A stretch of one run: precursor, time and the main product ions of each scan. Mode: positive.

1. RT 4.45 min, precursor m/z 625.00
(84.9602, 19)
(91.0546, 9)
(112.1122, 17)
(157.1340, 10)
(172.0872, 9)
(198.0669, 9)
(201.0477, 21)
(243.0892, 9)
(253.1417, 8)
(267.2072, 19)
(273.1679, 17)
(279.0936, 17)
(311.1832, 100)
(312.1869, 15)
(320.2230, 9)
(351.1782, 17)
(375.1992, 13)
(375.2169, 10)
(377.2150, 9)
(421.2409, 89)
(422.2442, 17)
(435.2204, 73)
(436.2248, 14)
(449.2017, 21)
(451.2508, 16)
(465.2671, 26)
(479.2460, 24)
(493.2246, 18)

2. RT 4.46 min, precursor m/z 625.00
(84.9595, 15)
(91.0546, 9)
(112.1123, 13)
(114.0557, 7)
(172.0867, 10)
(198.0674, 11)
(201.0486, 16)
(243.0889, 9)
(267.2069, 11)
(273.1673, 11)
(279.0934, 16)
(309.1671, 7)
(311.1831, 85)
(312.1874, 12)
(351.1788, 18)
(375.2056, 19)
(377.2132, 6)
(389.1854, 7)
(421.2413, 100)
(422.2441, 18)
(435.2200, 56)
(436.2226, 10)
(449.1992, 15)
(465.2657, 11)
(469.3316, 8)
(479.2461, 19)
(487.3423, 13)
(493.2259, 18)

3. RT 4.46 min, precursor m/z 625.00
(84.9602, 16)
(91.0544, 8)
(112.1126, 11)
(114.0552, 9)
(172.0867, 9)
(198.0663, 9)
(201.0479, 17)
(236.1260, 9)
(243.0896, 10)
(273.1671, 12)
(279.0934, 15)
(309.1678, 10)
(311.1831, 82)
(312.1879, 12)
(351.1780, 18)
(375.2055, 21)
(421.2411, 100)
(422.2443, 19)
(435.2204, 55)
(436.2240, 10)
(449.2012, 18)
(469.3322, 16)
(473.1081, 8)
(479.2468, 13)
(487.3423, 25)
(488.3470, 7)
(493.2270, 16)
(500.2274, 8)

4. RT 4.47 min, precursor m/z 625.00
(84.9602, 19)
(91.0546, 11)
(112.1130, 12)
(114.0558, 13)
(201.0489, 20)
(236.1266, 12)
(273.1681, 23)
(279.0941, 19)
(309.1691, 13)
(311.1833, 81)
(312.1866, 12)
(351.1790, 22)
(375.2019, 20)
(389.1885, 15)
(421.2411, 100)
(422.2456, 19)
(435.2205, 72)
(436.2261, 13)
(449.2015, 20)
(451.3203, 12)
(469.3316, 33)
(473.1079, 13)
(487.3435, 47)
(488.3457, 12)
(493.2266, 14)
(500.2269, 14)
(505.3539, 15)
(619.3829, 15)

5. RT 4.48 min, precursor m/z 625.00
(84.9601, 24)
(112.1126, 13)
(201.0489, 26)
(205.1592, 15)
(273.1676, 59)
(279.0940, 22)
(309.1685, 26)
(311.1837, 68)
(351.1779, 28)
(375.2025, 20)
(389.1840, 17)
(421.2413, 100)
(422.2439, 18)
(435.2202, 88)
(436.2247, 18)
(441.3386, 12)
(449.2001, 25)
(451.3206, 22)
(469.3313, 60)
(470.3333, 18)
(473.1062, 16)
(487.3424, 86)
(488.3467, 26)
(493.2277, 14)
(500.2276, 24)
(505.3528, 26)
(588.4103, 15)
(619.3818, 25)

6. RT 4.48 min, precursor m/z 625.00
(84.9604, 19)
(112.1121, 11)
(201.0478, 24)
(205.1590, 12)
(273.1674, 63)
(279.0939, 22)
(309.1678, 21)
(311.1831, 62)
(351.1772, 21)
(389.1856, 13)
(421.2407, 100)
(422.2451, 20)
(435.2206, 84)
(436.2238, 15)
(441.3366, 10)
(449.1991, 25)
(451.3195, 20)
(469.3310, 53)
(470.3341, 17)
(473.1074, 11)
(487.3418, 81)
(488.3452, 24)
(493.2277, 12)
(500.2283, 20)
(505.3521, 24)
(588.4102, 16)
(613.3385, 25)
(619.3833, 24)

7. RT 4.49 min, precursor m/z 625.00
(84.9602, 14)
(91.0543, 8)
(201.0480, 16)
(205.1589, 11)
(273.1678, 49)
(279.0943, 15)
(309.1671, 10)
(311.1830, 49)
(351.1782, 15)
(421.2409, 100)
(422.2442, 19)
(435.2207, 76)
(436.2249, 13)
(441.3362, 11)
(449.1998, 21)
(451.3210, 18)
(469.3312, 46)
(470.3323, 15)
(487.3420, 68)
(488.3459, 21)
(493.2277, 9)
(500.2258, 17)
(500.7286, 8)
(505.3531, 20)
(588.4094, 17)
(613.3409, 52)
(614.3452, 14)
(619.3831, 21)

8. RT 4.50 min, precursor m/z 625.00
(84.9595, 9)
(187.1480, 8)
(201.0480, 12)
(205.1589, 12)
(273.1676, 41)
(279.0938, 11)
(311.1835, 39)
(351.1776, 10)
(421.2409, 100)
(422.2444, 19)
(433.3103, 8)
(435.2201, 68)
(436.2238, 14)
(441.3362, 12)
(449.1995, 16)
(451.3206, 23)
(469.3316, 56)
(470.3347, 17)
(487.3421, 84)
(488.3453, 25)
(500.2263, 18)
(500.7278, 9)
(505.3516, 24)
(588.4097, 17)
(613.3404, 86)
(614.3444, 23)
(619.3837, 23)
(620.3871, 8)

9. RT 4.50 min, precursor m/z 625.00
(187.1481, 9)
(201.0485, 9)
(205.1593, 15)
(223.1693, 9)
(231.1382, 8)
(273.1678, 30)
(311.1838, 23)
(421.2410, 67)
(422.2431, 13)
(433.3106, 10)
(435.2202, 48)
(436.2234, 9)
(441.3357, 9)
(449.2001, 10)
(451.3206, 29)
(452.3255, 9)
(469.3317, 68)
(470.3343, 21)
(487.3421, 96)
(488.3457, 30)
(500.2278, 20)
(505.3525, 27)
(588.4099, 16)
(601.3736, 9)
(613.3409, 100)
(614.3441, 26)
(619.3839, 28)
(620.3883, 10)

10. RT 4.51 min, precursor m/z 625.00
(133.0880, 8)
(187.1484, 8)
(205.1589, 14)
(223.1687, 9)
(231.1383, 8)
(273.1682, 26)
(311.1839, 16)
(386.1960, 9)
(421.2410, 46)
(422.2442, 9)
(433.3101, 9)
(435.2205, 32)
(451.3209, 27)
(452.3238, 8)
(469.3319, 66)
(470.3349, 19)
(487.3423, 94)
(488.3460, 31)
(500.2276, 17)
(500.7283, 8)
(505.3528, 27)
(506.3566, 8)
(588.4098, 12)
(601.3734, 9)
(613.3410, 100)
(614.3448, 28)
(619.3844, 27)
(620.3878, 10)

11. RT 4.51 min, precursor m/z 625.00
(133.0878, 7)
(205.1592, 10)
(223.1695, 6)
(231.1384, 6)
(273.1682, 22)
(311.1836, 16)
(386.1962, 11)
(421.2411, 39)
(422.2448, 7)
(433.3105, 7)
(435.2204, 20)
(451.3207, 20)
(452.3233, 6)
(469.3312, 47)
(470.3354, 14)
(487.3421, 69)
(488.3457, 21)
(500.2277, 12)
(500.7287, 7)
(505.3523, 19)
(588.4103, 8)
(591.3611, 6)
(601.3738, 6)
(613.3410, 100)
(614.3443, 27)
(615.3459, 6)
(619.3848, 19)
(620.3883, 6)

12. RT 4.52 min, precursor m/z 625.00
(84.9601, 4)
(133.0865, 6)
(201.0489, 5)
(205.1586, 5)
(273.1678, 20)
(279.0934, 4)
(311.1832, 14)
(351.1780, 4)
(365.1205, 4)
(386.1965, 13)
(421.2409, 28)
(422.2447, 5)
(435.2200, 13)
(451.3207, 9)
(469.3315, 23)
(470.3347, 7)
(479.2452, 4)
(487.3422, 34)
(488.3453, 10)
(500.2262, 7)
(500.7286, 4)
(505.3527, 9)
(591.3591, 6)
(608.3836, 4)
(613.3408, 100)
(614.3448, 27)
(615.3459, 6)
(619.3834, 9)

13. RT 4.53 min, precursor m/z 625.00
(84.9598, 3)
(89.0596, 3)
(133.0865, 6)
(177.1118, 3)
(201.0480, 3)
(273.1677, 15)
(279.0942, 3)
(302.2125, 2)
(311.1832, 8)
(351.1782, 3)
(365.1207, 3)
(386.1956, 7)
(421.2401, 12)
(435.2203, 5)
(451.3203, 3)
(469.3307, 7)
(479.2462, 3)
(487.3419, 10)
(488.3437, 3)
(500.2262, 3)
(505.3516, 3)
(591.3583, 6)
(608.3856, 4)
(613.3398, 100)
(613.5904, 3)
(614.3437, 27)
(615.3447, 6)
(619.3829, 3)

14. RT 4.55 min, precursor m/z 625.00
(84.9599, 4)
(89.0601, 3)
(91.0547, 2)
(133.0870, 7)
(163.0334, 5)
(167.0716, 2)
(177.1127, 3)
(193.0509, 2)
(201.0480, 4)
(205.0798, 9)
(210.1279, 2)
(273.1678, 10)
(279.0940, 4)
(311.1832, 11)
(351.1794, 4)
(365.1212, 10)
(381.1881, 2)
(389.1930, 3)
(473.1102, 2)
(479.2452, 2)
(537.2514, 2)
(591.3585, 6)
(597.3093, 2)
(608.3860, 4)
(613.3404, 100)
(613.5913, 2)
(614.3439, 27)
(615.3459, 6)

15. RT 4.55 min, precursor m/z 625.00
(84.9600, 9)
(91.0542, 4)
(133.0862, 6)
(136.0216, 6)
(163.0330, 20)
(193.0501, 5)
(201.0479, 8)
(203.0654, 4)
(205.0796, 37)
(206.0831, 5)
(207.0691, 5)
(210.1276, 6)
(273.1675, 15)
(279.0938, 9)
(311.1830, 22)
(351.1783, 8)
(365.1206, 29)
(366.1253, 5)
(381.1880, 5)
(389.1936, 7)
(473.1076, 5)
(523.2709, 6)
(537.2534, 5)
(591.3578, 6)
(597.3083, 5)
(613.3401, 100)
(614.3436, 28)
(615.3461, 6)

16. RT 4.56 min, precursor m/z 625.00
(84.9602, 17)
(91.0550, 9)
(136.0222, 17)
(151.0349, 8)
(163.0332, 56)
(201.0485, 21)
(203.0656, 10)
(205.0802, 100)
(206.0829, 14)
(207.0692, 8)
(210.1279, 13)
(273.1674, 24)
(279.0934, 17)
(311.1833, 40)
(337.2047, 10)
(351.1799, 18)
(365.1212, 45)
(381.1877, 9)
(389.1956, 15)
(399.1992, 12)
(419.2245, 8)
(473.1058, 14)
(479.2465, 12)
(523.2718, 17)
(537.2523, 12)
(597.3098, 9)
(613.3404, 66)
(614.3434, 17)

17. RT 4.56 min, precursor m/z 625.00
(84.9600, 19)
(136.0225, 17)
(151.0357, 10)
(163.0333, 59)
(167.0705, 10)
(201.0482, 20)
(203.0653, 12)
(205.0798, 100)
(206.0829, 12)
(210.1286, 13)
(249.0769, 11)
(273.1686, 32)
(279.0940, 19)
(290.1760, 10)
(311.1836, 47)
(337.2025, 14)
(351.1786, 20)
(365.1217, 28)
(381.1871, 11)
(389.1953, 16)
(399.2003, 17)
(419.2256, 11)
(473.1060, 22)
(479.2464, 16)
(523.2730, 23)
(537.2524, 12)
(597.3087, 12)
(613.3409, 21)

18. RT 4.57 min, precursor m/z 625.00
(84.9600, 27)
(91.0541, 14)
(136.0218, 15)
(163.0332, 58)
(167.0717, 16)
(191.0704, 12)
(201.0485, 30)
(205.0798, 100)
(206.0826, 12)
(210.1278, 13)
(249.0768, 15)
(273.1677, 48)
(279.0929, 26)
(290.1756, 19)
(311.1831, 69)
(337.2042, 18)
(351.1780, 24)
(365.1201, 16)
(381.1873, 13)
(389.1945, 23)
(399.1986, 19)
(419.2268, 16)
(473.1064, 40)
(479.2475, 25)
(493.2251, 14)
(523.2734, 36)
(537.2532, 19)
(597.3106, 13)

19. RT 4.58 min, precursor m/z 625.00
(84.9601, 39)
(91.0544, 22)
(163.0330, 47)
(167.0703, 20)
(191.0710, 25)
(201.0482, 48)
(205.0800, 84)
(208.0969, 17)
(210.1286, 16)
(249.0747, 24)
(273.1677, 87)
(279.0928, 42)
(290.1753, 38)
(311.1835, 100)
(337.2022, 16)
(351.1780, 35)
(365.1929, 16)
(381.1877, 23)
(389.1936, 34)
(399.1993, 19)
(419.2253, 17)
(449.3107, 18)
(473.1067, 50)
(479.2450, 41)
(493.2283, 27)
(523.2711, 47)
(537.2533, 30)
(561.1722, 30)

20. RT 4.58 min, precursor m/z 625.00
(84.9602, 41)
(91.0545, 26)
(115.0540, 19)
(163.0334, 21)
(167.0708, 22)
(191.0712, 26)
(201.0482, 60)
(205.0798, 44)
(208.1000, 26)
(249.0771, 22)
(273.1677, 86)
(279.0940, 50)
(290.1759, 47)
(296.1490, 19)
(311.1832, 100)
(351.1780, 43)
(365.1924, 19)
(381.1870, 25)
(389.1936, 36)
(399.1994, 19)
(465.2665, 33)
(473.1065, 43)
(479.2465, 47)
(493.2274, 29)
(523.2715, 58)
(537.2519, 32)
(561.1724, 53)
(621.3823, 25)

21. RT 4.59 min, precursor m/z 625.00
(84.9601, 49)
(91.0548, 25)
(105.0705, 19)
(191.0718, 26)
(201.0480, 46)
(205.0811, 28)
(208.0995, 26)
(273.1675, 61)
(279.0937, 48)
(290.1758, 40)
(296.1468, 19)
(307.1525, 23)
(311.1830, 100)
(351.1778, 57)
(365.1945, 24)
(381.1887, 28)
(389.1935, 41)
(399.1993, 19)
(465.2673, 64)
(473.1069, 28)
(479.2466, 61)
(493.2244, 26)
(495.2785, 21)
(509.2914, 27)
(523.2720, 63)
(537.2523, 39)
(561.1743, 61)
(621.3840, 26)

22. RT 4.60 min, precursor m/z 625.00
(84.9601, 64)
(91.0547, 32)
(105.0705, 24)
(186.0915, 38)
(191.0703, 25)
(201.0481, 65)
(273.1675, 41)
(279.0945, 61)
(290.1760, 37)
(296.1474, 26)
(307.1517, 34)
(311.1831, 96)
(351.0870, 23)
(351.1779, 76)
(365.1945, 35)
(381.1896, 26)
(389.1939, 46)
(399.1986, 32)
(465.2669, 100)
(473.1065, 33)
(479.2460, 90)
(493.2232, 34)
(495.2754, 33)
(509.2908, 39)
(523.2720, 70)
(537.2525, 47)
(561.1732, 54)
(621.3832, 27)

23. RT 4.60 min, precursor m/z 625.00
(84.9603, 39)
(91.0547, 23)
(105.0704, 17)
(115.0546, 15)
(186.0920, 43)
(201.0484, 41)
(214.1237, 19)
(273.1684, 16)
(279.0936, 37)
(307.1525, 26)
(311.1835, 59)
(351.1782, 56)
(365.1942, 24)
(381.1874, 18)
(389.1935, 31)
(399.1997, 30)
(465.2674, 100)
(466.2691, 18)
(473.1071, 22)
(479.2461, 67)
(480.2477, 17)
(493.2248, 25)
(493.2614, 18)
(495.2777, 30)
(509.2918, 39)
(523.2725, 42)
(537.2523, 29)
(561.1738, 18)

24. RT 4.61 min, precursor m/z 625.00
(84.9601, 26)
(91.0547, 17)
(105.0705, 12)
(167.0713, 11)
(186.0916, 42)
(201.0482, 34)
(214.1235, 20)
(218.2117, 16)
(279.0945, 27)
(307.1517, 19)
(311.1830, 45)
(351.0880, 13)
(351.1787, 40)
(365.1939, 18)
(381.1877, 11)
(389.1939, 22)
(399.1994, 16)
(465.2673, 100)
(466.2722, 22)
(473.1070, 15)
(479.2474, 64)
(480.2502, 13)
(493.2287, 23)
(495.2768, 25)
(509.2934, 35)
(523.2729, 28)
(537.2529, 22)
(621.3849, 12)

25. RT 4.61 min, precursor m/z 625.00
(77.0393, 10)
(84.9600, 20)
(91.0546, 13)
(105.0698, 10)
(115.0532, 9)
(186.0918, 33)
(201.0492, 25)
(210.1282, 9)
(214.1231, 14)
(218.2119, 17)
(279.0941, 21)
(307.1523, 12)
(311.1828, 40)
(351.0883, 11)
(351.1786, 28)
(365.1955, 15)
(389.1953, 17)
(465.2674, 100)
(466.2712, 20)
(473.1068, 10)
(479.2469, 62)
(480.2495, 14)
(493.2295, 21)
(495.2774, 29)
(509.2915, 26)
(523.2722, 22)
(537.2518, 18)
(621.3839, 14)

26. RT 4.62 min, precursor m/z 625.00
(77.0393, 10)
(84.9602, 20)
(91.0543, 14)
(105.0705, 11)
(112.1125, 12)
(186.0915, 23)
(201.0489, 24)
(210.1291, 10)
(214.1236, 11)
(218.2113, 15)
(229.1437, 11)
(279.0930, 22)
(307.1537, 12)
(311.1835, 40)
(351.1776, 27)
(365.1943, 20)
(389.1930, 16)
(465.2673, 100)
(466.2715, 20)
(473.1069, 12)
(479.2460, 80)
(480.2484, 17)
(493.2249, 18)
(495.2769, 35)
(509.2917, 14)
(523.2717, 23)
(537.2514, 19)
(621.3822, 24)

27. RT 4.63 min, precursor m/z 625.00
(77.0385, 10)
(84.9605, 21)
(91.0545, 15)
(105.0704, 12)
(112.1125, 15)
(115.0539, 9)
(186.0918, 14)
(201.0485, 26)
(210.1276, 9)
(218.2118, 11)
(279.0935, 20)
(307.1527, 14)
(311.1833, 33)
(351.0880, 10)
(351.1789, 33)
(365.1938, 26)
(389.1945, 17)
(419.2243, 12)
(465.2670, 85)
(466.2709, 16)
(473.1068, 10)
(479.2461, 100)
(480.2508, 22)
(493.2288, 28)
(495.2772, 28)
(523.2728, 28)
(537.2521, 20)
(621.3841, 27)

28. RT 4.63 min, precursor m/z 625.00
(77.0389, 10)
(84.9600, 23)
(91.0545, 16)
(105.0710, 11)
(112.1128, 22)
(133.0868, 11)
(201.0488, 25)
(212.1439, 9)
(229.1426, 9)
(279.0956, 22)
(307.1519, 12)
(311.1830, 21)
(351.1782, 40)
(365.1936, 30)
(371.1134, 9)
(389.1961, 16)
(419.2229, 10)
(422.2179, 9)
(465.2668, 92)
(466.2717, 20)
(479.2463, 100)
(480.2481, 22)
(481.2487, 10)
(493.2279, 29)
(495.2764, 16)
(523.2715, 19)
(537.2524, 21)
(621.3830, 25)

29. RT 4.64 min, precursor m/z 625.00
(77.0392, 7)
(84.9604, 19)
(91.0547, 11)
(105.0703, 9)
(112.1125, 21)
(133.0874, 14)
(200.0715, 7)
(201.0486, 22)
(209.0806, 7)
(279.0941, 19)
(307.1527, 9)
(311.1834, 13)
(351.1784, 28)
(365.1937, 21)
(386.1968, 8)
(389.1949, 13)
(390.2277, 7)
(404.2040, 8)
(422.2176, 20)
(423.2195, 7)
(465.2671, 100)
(466.2710, 21)
(479.2464, 67)
(480.2496, 13)
(493.2279, 22)
(523.2712, 11)
(537.2510, 13)
(621.3819, 16)

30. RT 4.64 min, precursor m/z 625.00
(84.9603, 16)
(91.0546, 11)
(105.0703, 7)
(112.1126, 18)
(133.0872, 15)
(201.0487, 17)
(279.0943, 15)
(307.1541, 8)
(311.1837, 10)
(351.1783, 21)
(365.1937, 14)
(371.1135, 7)
(386.1969, 10)
(389.1931, 8)
(390.2280, 12)
(404.2066, 13)
(422.2177, 36)
(423.2198, 10)
(431.2260, 7)
(465.2672, 100)
(466.2709, 19)
(479.2468, 46)
(480.2500, 10)
(481.2456, 7)
(493.2277, 13)
(523.2740, 7)
(537.2520, 10)
(621.3845, 16)

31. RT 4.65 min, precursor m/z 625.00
(84.9600, 17)
(91.0548, 12)
(105.0703, 9)
(112.1128, 19)
(133.0870, 17)
(177.1136, 8)
(201.0481, 18)
(279.0940, 16)
(311.1837, 14)
(351.1788, 24)
(360.2177, 10)
(365.1943, 14)
(386.1966, 18)
(389.1938, 9)
(390.2273, 20)
(391.2308, 10)
(404.2067, 20)
(422.2180, 55)
(423.2217, 15)
(431.2226, 8)
(465.2674, 100)
(466.2710, 20)
(479.2467, 46)
(480.2493, 9)
(481.2548, 9)
(493.2297, 14)
(537.2535, 9)
(621.3834, 18)

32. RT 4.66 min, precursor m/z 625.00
(84.9597, 19)
(91.0546, 12)
(105.0700, 9)
(112.1127, 19)
(133.0866, 20)
(201.0479, 19)
(209.0818, 10)
(267.1573, 12)
(279.0945, 21)
(311.1830, 11)
(351.1780, 22)
(360.2177, 11)
(365.1927, 15)
(386.1964, 22)
(389.1959, 10)
(390.2273, 33)
(391.2316, 12)
(404.2073, 23)
(405.2088, 10)
(422.2177, 67)
(423.2208, 17)
(465.2671, 100)
(466.2706, 19)
(479.2467, 51)
(480.2513, 11)
(481.2548, 12)
(493.2266, 14)
(621.3840, 19)

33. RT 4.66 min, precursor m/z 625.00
(84.9601, 15)
(89.0601, 11)
(91.0550, 12)
(112.1128, 16)
(133.0868, 25)
(177.1126, 12)
(200.0707, 9)
(201.0484, 16)
(267.1569, 10)
(279.0948, 16)
(351.1784, 18)
(365.1933, 17)
(386.1968, 17)
(390.2283, 35)
(391.2308, 14)
(404.2074, 14)
(422.2182, 41)
(423.2266, 9)
(465.2671, 100)
(466.2709, 20)
(472.1223, 10)
(479.2467, 47)
(480.2498, 10)
(481.2583, 13)
(493.2261, 13)
(523.2744, 11)
(525.2872, 11)
(621.3849, 15)

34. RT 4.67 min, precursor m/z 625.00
(84.9603, 12)
(89.0603, 13)
(91.0544, 8)
(112.1120, 9)
(133.0874, 28)
(177.1126, 11)
(200.0713, 7)
(201.0484, 12)
(279.0931, 11)
(300.1973, 9)
(340.1785, 7)
(351.1791, 14)
(365.1932, 16)
(371.1728, 8)
(386.1936, 8)
(390.2262, 19)
(391.2295, 9)
(422.2184, 15)
(465.2672, 100)
(466.2709, 19)
(472.1233, 7)
(479.2466, 49)
(480.2501, 10)
(481.2568, 12)
(493.2268, 13)
(523.2707, 9)
(525.2877, 11)
(621.3838, 10)

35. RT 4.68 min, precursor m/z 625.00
(84.9600, 9)
(89.0600, 10)
(91.0555, 6)
(112.1127, 6)
(133.0866, 25)
(177.1127, 12)
(201.0477, 11)
(224.1435, 7)
(279.0948, 9)
(300.1970, 5)
(340.1779, 7)
(351.1781, 12)
(365.1931, 16)
(371.1696, 10)
(390.2279, 11)
(391.2302, 6)
(419.2255, 8)
(465.2670, 100)
(466.2707, 21)
(479.2464, 56)
(480.2494, 10)
(481.2579, 12)
(493.2262, 12)
(523.2724, 8)
(525.2872, 11)
(537.2537, 5)
(569.3146, 6)
(621.3839, 6)

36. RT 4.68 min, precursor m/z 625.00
(84.9601, 9)
(89.0599, 7)
(91.0544, 6)
(112.1125, 6)
(133.0866, 17)
(177.1106, 11)
(201.0477, 11)
(208.1112, 6)
(224.1435, 9)
(279.0944, 11)
(307.1529, 5)
(340.1787, 5)
(351.1780, 12)
(365.1932, 19)
(371.1678, 13)
(390.2260, 5)
(391.2285, 5)
(419.2253, 9)
(465.2671, 100)
(466.2702, 19)
(479.2462, 64)
(480.2492, 13)
(481.2542, 11)
(493.2261, 14)
(523.2719, 8)
(525.2881, 8)
(537.2532, 5)
(621.3842, 6)

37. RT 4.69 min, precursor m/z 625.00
(84.9601, 12)
(89.0603, 5)
(91.0546, 7)
(133.0869, 12)
(177.1104, 7)
(201.0489, 12)
(208.1126, 6)
(224.1440, 11)
(279.0934, 11)
(300.2532, 5)
(307.1526, 6)
(324.1800, 5)
(351.1782, 12)
(365.1940, 22)
(371.1678, 21)
(419.2253, 11)
(421.2402, 5)
(433.2063, 5)
(465.2672, 100)
(466.2711, 21)
(479.2463, 75)
(480.2508, 16)
(481.2556, 7)
(493.2273, 19)
(523.2719, 9)
(525.2853, 5)
(537.2544, 8)
(621.3840, 6)

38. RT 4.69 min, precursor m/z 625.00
(84.9601, 11)
(91.0546, 6)
(133.0868, 7)
(147.0450, 5)
(177.1039, 8)
(201.0478, 12)
(208.1117, 6)
(224.1437, 8)
(279.0941, 10)
(300.2528, 7)
(307.1524, 7)
(351.1781, 10)
(365.1933, 20)
(366.1985, 5)
(371.1685, 31)
(372.1721, 5)
(419.2247, 10)
(421.2397, 5)
(433.2083, 5)
(465.2668, 100)
(466.2707, 20)
(479.2462, 70)
(480.2499, 14)
(481.2475, 6)
(493.2273, 19)
(523.2719, 8)
(537.2526, 7)
(581.2794, 5)

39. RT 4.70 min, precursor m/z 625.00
(84.9602, 9)
(91.0545, 8)
(115.0542, 4)
(147.0450, 6)
(177.1038, 8)
(191.0716, 4)
(201.0476, 14)
(208.1120, 5)
(224.1437, 6)
(279.0942, 13)
(300.2543, 6)
(307.1533, 6)
(351.1789, 7)
(365.1937, 21)
(366.1988, 5)
(371.1685, 30)
(372.1722, 5)
(419.2244, 7)
(433.2065, 4)
(465.2672, 100)
(466.2711, 20)
(467.2728, 4)
(479.2466, 58)
(480.2501, 11)
(481.2495, 5)
(493.2302, 17)
(523.2719, 6)
(537.2511, 5)

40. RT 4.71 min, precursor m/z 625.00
(84.9600, 10)
(91.0546, 8)
(147.0450, 7)
(177.1024, 10)
(195.1124, 5)
(201.0484, 10)
(208.1126, 6)
(224.1427, 5)
(279.0939, 10)
(307.1527, 6)
(345.1897, 4)
(351.1777, 7)
(365.1942, 25)
(366.1962, 5)
(371.1678, 26)
(372.1712, 4)
(419.2251, 5)
(465.2676, 100)
(466.2712, 20)
(479.2468, 47)
(480.2502, 9)
(484.3021, 4)
(493.2288, 13)
(507.2451, 4)
(523.2724, 5)
(537.2528, 4)
(567.3010, 4)
(581.2793, 5)

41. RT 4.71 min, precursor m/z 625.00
(84.9605, 13)
(91.0542, 11)
(95.0245, 7)
(147.0447, 11)
(177.1026, 18)
(184.1125, 12)
(185.1208, 7)
(195.1123, 9)
(200.1436, 11)
(201.0488, 13)
(212.1441, 7)
(224.1434, 8)
(279.0939, 14)
(307.1525, 10)
(317.1948, 6)
(345.1878, 9)
(351.1776, 9)
(365.1936, 37)
(366.1973, 7)
(371.1682, 22)
(465.2671, 100)
(466.2705, 19)
(479.2464, 48)
(480.2490, 10)
(484.3002, 6)
(493.2253, 10)
(567.2991, 8)
(581.2792, 7)

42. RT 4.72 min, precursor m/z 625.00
(84.9600, 24)
(91.0547, 20)
(95.0246, 13)
(147.0449, 13)
(177.1034, 37)
(184.1123, 53)
(185.1200, 34)
(195.1120, 15)
(200.0701, 13)
(200.1435, 51)
(201.0486, 27)
(212.1429, 15)
(224.1438, 18)
(279.0952, 27)
(307.1524, 14)
(345.1887, 21)
(351.1785, 16)
(365.1935, 64)
(366.1960, 13)
(371.1694, 17)
(409.1463, 15)
(465.2672, 100)
(466.2710, 22)
(479.2456, 61)
(480.2521, 12)
(493.2581, 13)
(567.2997, 16)
(581.2775, 13)

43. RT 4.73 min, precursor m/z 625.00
(84.9605, 22)
(91.0542, 15)
(147.0449, 11)
(157.0885, 12)
(177.1028, 33)
(184.1125, 100)
(185.1195, 58)
(195.1135, 16)
(200.0713, 15)
(200.1436, 86)
(201.0476, 24)
(201.1470, 11)
(207.0661, 12)
(212.1446, 18)
(224.1436, 17)
(279.0939, 24)
(307.1521, 17)
(311.1828, 11)
(345.1891, 23)
(351.0858, 11)
(351.1778, 17)
(365.1941, 72)
(366.1970, 13)
(388.2114, 18)
(409.1464, 32)
(465.2670, 48)
(479.2464, 39)
(567.2983, 18)

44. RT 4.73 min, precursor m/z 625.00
(84.9599, 15)
(91.0544, 9)
(157.0908, 15)
(177.1019, 14)
(184.1126, 100)
(185.1196, 61)
(200.0713, 13)
(200.1439, 85)
(201.0484, 18)
(201.1475, 13)
(212.1436, 14)
(224.1436, 8)
(279.0939, 16)
(307.1528, 13)
(311.1828, 10)
(345.1893, 12)
(351.1786, 11)
(365.1939, 51)
(366.1981, 10)
(388.2117, 20)
(409.1475, 33)
(436.1596, 10)
(465.2665, 13)
(471.3478, 9)
(479.2456, 13)
(523.2728, 9)
(567.2993, 15)
(581.2792, 8)

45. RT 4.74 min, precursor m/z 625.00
(84.9599, 11)
(91.0547, 7)
(157.0895, 13)
(184.1125, 100)
(185.1194, 62)
(200.0710, 12)
(200.1438, 87)
(201.0477, 11)
(201.1474, 14)
(207.0660, 7)
(212.1438, 11)
(279.0935, 11)
(307.1516, 12)
(311.1830, 10)
(347.1839, 7)
(351.1793, 8)
(365.1938, 49)
(366.1979, 10)
(388.2110, 22)
(389.2134, 8)
(409.1467, 32)
(436.1587, 8)
(453.3366, 7)
(471.3480, 9)
(523.2711, 8)
(561.1742, 7)
(567.2980, 12)
(581.2797, 7)

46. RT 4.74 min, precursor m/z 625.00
(84.9603, 13)
(157.0896, 13)
(184.1125, 100)
(185.1195, 59)
(193.0510, 8)
(200.0710, 19)
(200.1438, 88)
(201.0470, 12)
(201.1476, 13)
(207.0661, 7)
(212.1437, 12)
(279.0937, 12)
(307.1520, 16)
(311.1822, 12)
(351.1797, 7)
(365.1937, 56)
(366.1967, 11)
(373.1968, 6)
(388.2118, 36)
(389.2145, 9)
(409.1473, 44)
(410.1526, 9)
(453.3380, 7)
(471.3466, 12)
(523.2725, 9)
(561.1749, 9)
(567.2985, 12)
(581.2789, 7)

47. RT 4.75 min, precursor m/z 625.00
(84.9599, 17)
(157.0890, 14)
(184.1120, 100)
(185.1194, 62)
(193.0498, 16)
(200.0711, 31)
(200.1436, 90)
(201.0490, 19)
(201.1471, 12)
(207.0658, 12)
(212.1432, 15)
(279.0936, 16)
(307.1519, 25)
(311.1819, 15)
(365.1935, 92)
(366.1975, 17)
(388.2117, 69)
(389.2131, 16)
(409.1470, 96)
(410.1498, 17)
(453.3361, 18)
(471.3463, 29)
(489.3562, 11)
(509.2921, 12)
(523.2723, 14)
(567.2974, 14)
(581.2781, 12)
(603.3879, 11)

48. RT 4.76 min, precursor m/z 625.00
(84.9598, 17)
(184.1124, 50)
(185.1198, 32)
(193.0501, 15)
(200.0711, 29)
(200.1438, 43)
(201.0494, 18)
(207.1751, 13)
(212.1438, 13)
(279.0940, 16)
(307.1519, 25)
(311.1822, 12)
(365.1935, 86)
(366.1977, 16)
(388.2115, 62)
(389.2149, 14)
(409.1469, 100)
(410.1504, 18)
(423.1271, 12)
(435.3264, 12)
(453.3361, 29)
(471.3461, 44)
(472.3508, 12)
(489.3571, 17)
(509.2923, 19)
(523.2728, 18)
(567.2992, 14)
(603.3886, 16)

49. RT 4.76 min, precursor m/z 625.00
(84.9600, 19)
(184.1123, 28)
(185.1211, 20)
(193.0502, 17)
(200.0711, 28)
(200.1436, 28)
(201.0488, 20)
(207.1747, 18)
(212.1442, 17)
(279.0935, 19)
(307.1519, 28)
(365.1936, 100)
(366.1971, 18)
(388.2116, 51)
(409.1471, 97)
(410.1517, 20)
(423.1267, 24)
(435.3265, 20)
(453.3368, 45)
(471.3466, 72)
(472.3503, 23)
(489.3579, 30)
(509.2930, 32)
(523.2724, 27)
(553.3218, 17)
(567.2989, 18)
(581.2800, 15)
(603.3892, 25)

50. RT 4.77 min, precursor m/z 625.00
(84.9600, 27)
(184.1132, 20)
(200.0710, 20)
(200.1448, 18)
(201.0482, 29)
(207.1752, 21)
(212.1443, 21)
(279.0941, 26)
(307.1522, 29)
(357.2046, 23)
(365.1938, 100)
(366.1975, 18)
(388.2121, 31)
(409.1478, 67)
(423.1267, 33)
(435.3260, 20)
(453.3369, 47)
(471.3468, 78)
(472.3512, 23)
(489.3575, 30)
(509.2932, 68)
(523.2723, 44)
(537.2537, 17)
(539.3044, 18)
(553.3201, 16)
(567.2991, 21)
(581.2795, 21)
(603.3898, 28)

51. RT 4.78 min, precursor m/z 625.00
(84.9602, 33)
(133.0874, 24)
(201.0486, 36)
(212.1438, 28)
(279.0941, 33)
(291.1215, 28)
(307.1525, 31)
(357.2036, 34)
(362.1915, 16)
(365.1936, 93)
(366.1976, 20)
(388.2129, 15)
(409.1479, 40)
(423.1256, 28)
(443.2248, 25)
(453.3368, 31)
(471.3464, 49)
(489.3575, 20)
(509.2936, 100)
(510.2961, 23)
(523.2726, 63)
(524.2751, 15)
(525.2822, 20)
(537.2567, 25)
(539.3036, 30)
(567.2975, 25)
(581.2783, 22)
(603.3895, 18)

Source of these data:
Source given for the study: cover crops
Material: root exudate
Setting: hydroponic
Method: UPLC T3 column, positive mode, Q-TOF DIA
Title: CoverCrop RootExudates LCMS/MS DIA
